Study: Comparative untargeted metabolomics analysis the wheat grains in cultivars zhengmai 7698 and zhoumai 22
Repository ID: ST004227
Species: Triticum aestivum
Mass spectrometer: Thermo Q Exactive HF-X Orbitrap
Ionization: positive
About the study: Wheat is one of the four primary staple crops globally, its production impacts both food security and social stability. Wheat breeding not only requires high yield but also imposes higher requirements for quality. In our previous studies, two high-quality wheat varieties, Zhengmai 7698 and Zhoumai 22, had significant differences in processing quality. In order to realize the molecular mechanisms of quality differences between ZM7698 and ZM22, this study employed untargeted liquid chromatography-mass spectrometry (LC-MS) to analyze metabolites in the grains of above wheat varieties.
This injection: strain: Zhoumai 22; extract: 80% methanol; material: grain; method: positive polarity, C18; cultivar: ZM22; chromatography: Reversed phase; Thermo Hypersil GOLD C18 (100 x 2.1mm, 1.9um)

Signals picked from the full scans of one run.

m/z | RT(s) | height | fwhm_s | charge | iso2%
552.252 | 693 | 9.1e6 | 6 | 1 | -
812.616 | 693 | 8.9e6 | 16 | - | -
426.287 | 693 | 5.0e6 | 14 | - | -
454.320 | 693 | 4.9e6 | 5 | - | -
444.889 | 693 | 4.5e6 | 14 | - | -
411.769 | 693 | 4.4e6 | 17 | - | -
117.008 | 693 | 4.0e6 | 9 | - | -
873.480 | 694 | 2.2e7 | 23 | - | -
777.543 | 694 | 1.0e7 | 10 | 2 | -
319.195 | 694 | 1.0e7 | 19 | - | -
842.522 | 694 | 1.0e7 | 16 | 1 | -
785.463 | 694 | 6.7e6 | 13 | 1 | -
427.357 | 694 | 4.6e6 | 5 | - | -
351.221 | 695 | 1.5e7 | 19 | - | -
148.977 | 695 | 6.7e6 | 2 | - | -
149.026 | 696 | 8.1e6 | 17 | - | -
449.339 | 696 | 6.4e6 | 6 | 1 | -
778.469 | 696 | 2.7e7 | 21 | - | -
463.741 | 696 | 2.7e7 | 18 | - | -
329.242 | 696 | 1.3e7 | 12 | 2 | -
485.360 | 696 | 1.2e7 | 9 | 1 | -
874.483 | 696 | 1.1e7 | 22 | - | -
355.252 | 696 | 5.3e6 | 19 | - | -
703.482 | 696 | 4.6e6 | 12 | - | -
672.779 | 696 | 4.2e6 | 12 | - | -
634.488 | 696 | 3.7e6 | 19 | - | -
116.991 | 697 | 1.8e7 | 12 | - | -
479.333 | 697 | 5.3e6 | 21 | - | -
538.670 | 697 | 5.2e6 | 16 | - | -
593.699 | 697 | 5.1e6 | 16 | - | -
148.988 | 697 | 4.7e6 | 13 | - | -
542.821 | 697 | 4.6e6 | 13 | - | -
412.777 | 697 | 4.5e6 | 18 | 2 | -
149.018 | 698 | 2.1e7 | 15 | - | -
658.488 | 698 | 1.0e7 | 16 | 1 | -
148.998 | 698 | 8.5e6 | 9 | - | -
116.995 | 698 | 6.1e6 | 3 | - | -
327.220 | 698 | 6.0e6 | 16 | - | -
317.242 | 698 | 4.0e6 | 12 | - | -
181.034 | 698 | 4.9e6 | 12 | - | -
528.720 | 699 | 9.6e6 | 16 | 2 | -
248.977 | 699 | 6.5e6 | 21 | - | -
116.996 | 699 | 5.9e6 | 17 | - | -
246.932 | 699 | 5.7e6 | 16 | - | -
359.247 | 699 | 5.0e6 | 21 | - | -
226.999 | 699 | 4.5e6 | 19 | - | -
492.844 | 699 | 3.9e6 | 14 | - | -
230.966 | 699 | 2.4e7 | 22 | 1 | 32
657.485 | 699 | 2.3e7 | 16 | - | -
167.059 | 699 | 1.6e7 | 27 | - | -
633.485 | 699 | 8.5e6 | 19 | - | -
148.978 | 699 | 6.8e6 | 11 | - | -
217.075 | 699 | 5.6e6 | 17 | - | -
250.975 | 699 | 5.3e6 | 20 | - | -
249.101 | 699 | 5.1e6 | 18 | - | -
149.005 | 700 | 2.8e7 | 11 | - | -
262.993 | 700 | 2.7e7 | 25 | 1 | 23
116.981 | 700 | 1.9e7 | 8 | - | -
149.001 | 700 | 1.2e7 | 8 | - | -
116.978 | 700 | 9.2e6 | 7 | - | -
362.886 | 700 | 6.6e6 | 16 | - | -
136.036 | 700 | 6.0e6 | 20 | - | -
149.028 | 700 | 5.2e6 | 4 | - | -
104.010 | 700 | 4.4e6 | 17 | - | -
218.986 | 700 | 4.0e6 | 14 | - | -
397.754 | 700 | 3.9e6 | 18 | 2 | -
392.915 | 700 | 3.7e6 | 13 | - | -
394.912 | 700 | 1.7e7 | 16 | - | -
464.243 | 700 | 1.3e7 | 19 | - | -
246.937 | 700 | 1.0e7 | 11 | - | -
131.002 | 700 | 9.0e6 | 19 | - | -
346.272 | 700 | 5.9e6 | 15 | - | -
246.929 | 700 | 5.7e6 | 17 | - | -
148.991 | 700 | 5.0e6 | 15 | - | -
139.025 | 700 | 4.7e6 | 20 | - | -
219.054 | 700 | 4.5e6 | 20 | - | -
268.948 | 700 | 3.8e6 | 15 | - | -
154.015 | 700 | 3.8e6 | 22 | - | -
761.584 | 701 | 1.9e7 | 22 | 1 | -
419.737 | 701 | 1.2e7 | 10 | - | -
800.519 | 701 | 7.7e6 | 10 | 1 | -
544.199 | 701 | 5.0e6 | 15 | - | -
221.608 | 701 | 4.4e6 | 13 | - | -
412.921 | 701 | 4.1e6 | 16 | - | -
734.749 | 701 | 3.8e6 | 14 | - | -
754.522 | 701 | 3.8e6 | 9 | - | -
153.043 | 702 | 1.6e7 | 24 | - | -
149.003 | 702 | 1.4e7 | 6 | - | -
473.691 | 702 | 1.2e7 | 16 | 2 | -
116.979 | 702 | 8.8e6 | 9 | - | -
425.785 | 702 | 8.4e6 | 13 | - | -
636.817 | 702 | 7.5e6 | 13 | - | -
152.008 | 702 | 6.1e6 | 10 | - | -
257.010 | 702 | 3.9e6 | 19 | - | -
716.567 | 702 | 3.8e6 | 8 | - | -
232.928 | 702 | 2.5e7 | 18 | - | -
282.963 | 702 | 1.6e7 | 20 | - | -
380.895 | 702 | 6.9e6 | 17 | - | -
563.172 | 702 | 6.4e6 | 14 | - | -
608.501 | 702 | 6.3e6 | 12 | 1 | -
